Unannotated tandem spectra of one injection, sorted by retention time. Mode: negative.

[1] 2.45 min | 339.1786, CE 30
• 43.0196 28
• 112.0324 60
• 123.0800 31
• 130.0950 16
• 134.0403 33
• 143.0301 17
• 150.0591 17
• 312.1318 100

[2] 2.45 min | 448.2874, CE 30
• 41.9972 11
• 89.0254 12
• 265.1420 57
• 265.1525 100

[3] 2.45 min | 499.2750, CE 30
• 130.0862 9
• 255.1295 26
• 275.0609 27
• 381.2465 8
• 425.2495 25
• 439.2474 43
• 499.2803 100

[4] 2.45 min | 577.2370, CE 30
• 299.0445 6
• 393.2350 7
• 462.2942 97
• 478.3009 12
• 550.3165 100

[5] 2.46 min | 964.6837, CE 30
• 347.2489 4
• 476.3419 23
• 774.5458 10
• 802.5613 100
• 842.5974 14
• 842.6345 3
• 858.6146 7
• 858.6454 3
• 874.6482 66
• 874.6740 9
• 890.6243 63
• 890.6566 86
• 904.6228 12
• 904.6642 94
• 904.7224 4

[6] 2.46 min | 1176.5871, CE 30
• 168.0318 9
• 218.0233 12
• 220.0204 4
• 933.5463 2
• 993.5358 100
• 1045.5607 8
• 1056.5437 3

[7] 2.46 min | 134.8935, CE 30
• 99.6164 12
• 99.9254 100
• 134.8957 100

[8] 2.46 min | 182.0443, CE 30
• 79.0412 12
• 79.9627 15
• 94.0664 25
• 96.9599 100
• 98.9567 6

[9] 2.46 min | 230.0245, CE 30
• 52.0214 3
• 79.9571 4
• 96.9597 76
• 180.0331 100

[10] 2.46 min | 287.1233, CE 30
• 41.9986 33
• 42.0011 17
• 45.0352 13
• 99.0178 13
• 130.0902 15
• 153.1038 48
• 169.0964 100

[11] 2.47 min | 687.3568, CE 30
• 466.2803 4
• 624.3635 23
• 624.3817 8
• 627.2241 4
• 651.3839 100
• 687.3550 11

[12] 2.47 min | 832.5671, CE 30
• 363.2493 1
• 413.2890 1
• 418.2680 1
• 436.2776 1
• 744.4825 8
• 780.5808 1
• 780.6064 1
• 782.5378 1
• 782.5837 1
• 782.6202 1
• 800.5449 15
• 832.5734 100

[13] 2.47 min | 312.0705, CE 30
• 41.9993 35
• 57.9778 54
• 144.0406 43
• 197.0629 100

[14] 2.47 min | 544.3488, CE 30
• 168.0471 2
• 492.3747 6
• 494.3562 100
• 508.2284 2

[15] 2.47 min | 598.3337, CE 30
• 177.1669 14
• 218.1096 28
• 220.0246 6
• 246.0476 3
• 283.2210 11
• 324.1141 11
• 327.2354 100
• 329.2345 46
• 546.3366 67

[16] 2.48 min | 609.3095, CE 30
• 112.0391 6
• 292.1783 42
• 358.2622 41
• 402.2522 33
• 416.1929 44
• 430.1265 22
• 448.2873 57
• 529.2143 12
• 533.1769 100
• 573.2844 26

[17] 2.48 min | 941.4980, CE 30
• 301.2162 1
• 397.1406 2
• 891.5991 1
• 891.6531 8
• 891.8066 1
• 941.5067 100

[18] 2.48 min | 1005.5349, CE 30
• 301.2194 1
• 397.1252 1
• 681.3463 1
• 699.3555 1
• 959.5939 2
• 965.5023 5
• 969.5504 1
• 1005.5345 100

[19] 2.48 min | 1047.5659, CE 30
• 987.5923 1
• 1005.5362 4
• 1044.2709 1
• 1047.5719 100

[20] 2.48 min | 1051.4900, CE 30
• 92.9259 100
• 94.9247 16
• 991.5145 15
• 1015.4794 97
• 1015.5045 49
• 1047.5353 53
• 1047.5830 72
• 1048.8879 38
• 1051.4960 30

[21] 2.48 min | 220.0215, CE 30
• 79.9558 9
• 96.9605 75
• 98.9566 25
• 168.0354 100
• 170.0360 26

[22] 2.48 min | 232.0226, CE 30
• 96.9591 100
• 98.9564 8
• 180.0338 58

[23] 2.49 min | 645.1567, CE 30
• 202.1252 2
• 268.0876 2
• 292.1819 2
• 400.2410 2
• 402.2421 6
• 448.2890 2
• 503.1740 9
• 505.1731 2
• 505.2054 3
• 531.1669 72
• 531.2112 2
• 532.1714 2
• 532.1901 4
• 533.1733 58
• 535.1953 4
• 537.2181 2
• 563.1746 7
• 563.2255 4
• 565.1677 3
• 565.2189 5
• 575.1558 5
• 607.1812 29
• 609.1891 28
• 618.4083 2
• 645.1606 100

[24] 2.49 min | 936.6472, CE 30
• 222.0516 4
• 301.2221 2
• 347.2556 2
• 365.2742 8
• 379.1188 2
• 392.2173 6
• 397.1319 5
• 398.1354 4
• 448.3197 11
• 466.3294 3
• 589.4218 4
• 633.3495 3
• 633.4484 3
• 633.4753 13
• 634.3445 7
• 652.3254 4
• 657.3438 5
• 743.5216 5
• 774.5270 75
• 814.6025 45
• 814.6596 2
• 846.6115 38
• 846.6468 12
• 862.5794 15
• 862.6191 100
• 876.6373 56

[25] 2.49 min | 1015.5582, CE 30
• 273.1855 3
• 301.2195 8
• 379.1230 2
• 397.1333 20
• 415.1543 4
• 653.3231 5
• 671.3331 3
• 681.3461 9
• 699.3588 68
• 955.5442 15
• 955.5764 4
• 993.5419 100

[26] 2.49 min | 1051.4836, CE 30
• 92.9276 100
• 94.9256 7
• 275.1933 21
• 655.3334 31
• 673.3662 27
• 681.3567 22
• 957.5405 50
• 957.5674 61
• 957.6192 13
• 991.5145 22
• 1015.4388 9
• 1015.5035 85

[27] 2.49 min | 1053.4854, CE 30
• 92.9265 46
• 94.9253 80
• 1015.5067 52
• 1017.4982 100
• 1017.5618 9

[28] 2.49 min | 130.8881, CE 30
• 69.0369 100

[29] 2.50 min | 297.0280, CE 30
• 41.9991 34
• 57.9773 100
• 96.9876 14
• 110.9980 15
• 138.0113 46
• 138.0223 17
• 150.0119 35
• 166.0041 37
• 193.0229 30
• 198.0362 10

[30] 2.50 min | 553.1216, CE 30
• 111.0069 5
• 141.0250 16
• 141.0491 7
• 155.0648 5
• 163.0504 6
• 242.0567 4
• 251.0452 10
• 256.0774 10
• 286.0516 54
• 296.0642 2
• 300.0410 5
• 300.0669 98
• 428.0775 39
• 428.0927 5
• 442.0927 100
• 442.1197 3
• 517.2319 3

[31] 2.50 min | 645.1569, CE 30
• 402.2391 4
• 448.2958 2
• 503.1446 1
• 531.1716 44
• 532.1628 4
• 533.1649 39
• 535.1846 4
• 535.2072 1
• 537.1791 2
• 537.2170 3
• 551.1848 1
• 563.1877 3
• 563.2057 1
• 565.1577 1
• 565.1975 5
• 575.1675 1
• 577.1583 2
• 607.1760 31
• 609.1812 23
• 618.4292 1
• 645.1574 100

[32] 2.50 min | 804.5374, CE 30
• 255.1600 3
• 297.1744 2
• 303.2277 1
• 305.2495 2
• 319.2227 1
• 335.2242 6
• 353.2196 1
• 375.2437 1
• 385.2692 1
• 436.2831 5
• 461.2734 1
• 533.1536 1
• 559.3756 1
• 609.1865 1
• 645.1637 1
• 674.4380 1
• 716.4252 5
• 716.4617 5
• 716.4812 3
• 730.5591 7
• 730.5882 6
• 752.5641 12
• 754.5696 10
• 768.4129 1
• 772.5154 19
• 772.5594 1
• 786.5625 1
• 804.5403 100

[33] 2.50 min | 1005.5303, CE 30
• 993.5419 80
• 1005.5418 100

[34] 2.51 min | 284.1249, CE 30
• 42.0008 48
• 59.0135 100
• 139.0877 44

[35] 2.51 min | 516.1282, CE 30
• 70.0298 4
• 114.0168 4
• 148.0053 100
• 187.0567 7
• 195.9789 3
• 198.0446 4
• 230.0632 9
• 248.9850 5
• 466.3112 3
• 466.3267 15

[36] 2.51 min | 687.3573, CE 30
• 439.2706 5
• 466.2868 2
• 624.3745 66
• 651.3856 100
• 687.3630 18

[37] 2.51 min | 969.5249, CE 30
• 933.5583 1
• 967.5309 3
• 969.5291 100

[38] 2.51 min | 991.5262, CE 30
• 275.2013 1
• 379.1221 1
• 397.1336 2
• 655.3355 3
• 673.3452 2
• 699.3628 2
• 931.5430 4
• 969.5300 2
• 991.5256 100

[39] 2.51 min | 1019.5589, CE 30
• 301.2161 1
• 302.2208 1
• 379.1158 1
• 397.1343 1
• 398.1370 1
• 655.3370 1
• 656.3366 1
• 657.3468 1
• 675.3538 1
• 681.3528 1
• 682.3533 1
• 683.3538 1
• 699.3618 1
• 701.3618 1
• 931.5649 1
• 958.5665 1
• 959.5722 9
• 983.5812 1
• 991.5213 7
• 1016.2814 1
• 1019.5551 100

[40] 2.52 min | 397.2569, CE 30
• 59.0154 28
• 215.0704 6
• 275.0699 14
• 397.2541 100

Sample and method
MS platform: ABI Sciex 6600 TripleTOF
Run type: pooled QC
Method: HILIC, negative mode
This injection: chromatography: HILIC; ACQUITY UPLC BEH Amide (100 x 2.1mm,1.7um); material: Holobiont; sample source: holobiont
Project: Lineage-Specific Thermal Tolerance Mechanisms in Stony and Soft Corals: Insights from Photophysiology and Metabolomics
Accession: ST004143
